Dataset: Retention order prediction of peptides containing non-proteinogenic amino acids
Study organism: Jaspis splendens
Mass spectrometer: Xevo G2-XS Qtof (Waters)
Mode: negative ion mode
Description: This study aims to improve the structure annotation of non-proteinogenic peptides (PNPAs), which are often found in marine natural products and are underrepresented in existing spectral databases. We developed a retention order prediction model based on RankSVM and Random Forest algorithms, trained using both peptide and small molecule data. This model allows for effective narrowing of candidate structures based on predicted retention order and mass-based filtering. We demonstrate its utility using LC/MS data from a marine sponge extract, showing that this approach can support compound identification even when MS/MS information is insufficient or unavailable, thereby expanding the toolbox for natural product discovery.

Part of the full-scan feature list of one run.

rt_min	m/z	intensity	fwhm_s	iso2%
2.51	1533.384	2.8e2	1	-
2.51	1522.408	3.3e2	2	-
2.51	1165.784	2.6e2	3	-
2.51	775.191	6.6e2	7	-
2.51	463.092	5.1e2	1	-
2.51	786.163	3.3e2	1	-
2.52	777.160	7.5e2	1	-
2.52	785.673	4.6e2	1	-
2.52	791.186	4.1e2	1	-
2.52	1166.263	3.2e2	2	-
2.52	1483.378	3.7e2	2	-
2.52	774.190	5.2e2	1	-
2.52	797.171	4.4e2	1	-
2.52	787.176	4.0e2	2	-
2.52	1499.381	3.5e2	2	-
2.52	627.162	7.3e2	1	-
2.52	1503.388	4.0e2	1	-
2.52	1522.446	4.0e2	1	-
2.52	790.210	2.6e2	1	-
2.52	1499.412	4.1e2	1	-
2.53	1517.392	5.2e2	3	-
2.53	859.151	3.8e2	2	-
2.53	1483.420	2.9e2	1	-
2.53	625.141	2.7e2	1	-
2.53	153.021	5.0e2	1	-
2.53	789.238	3.1e2	1	-
2.53	1518.422	5.2e2	1	-
2.53	785.664	3.1e2	1	-
2.53	1521.421	5.9e2	3	-
2.53	877.111	3.4e2	1	-
2.53	579.137	5.2e2	2	-
2.53	1157.258	4.9e2	3	-
2.53	813.094	3.6e2	1	-
2.53	153.017	3.2e2	3	-
2.53	163.010	3.0e2	1	-
2.53	388.041	2.8e2	1	-
2.53	1521.368	2.7e2	1	-
2.53	628.161	2.6e2	2	-
2.54	343.119	3.5e2	1	-
2.54	794.097	2.7e2	1	-
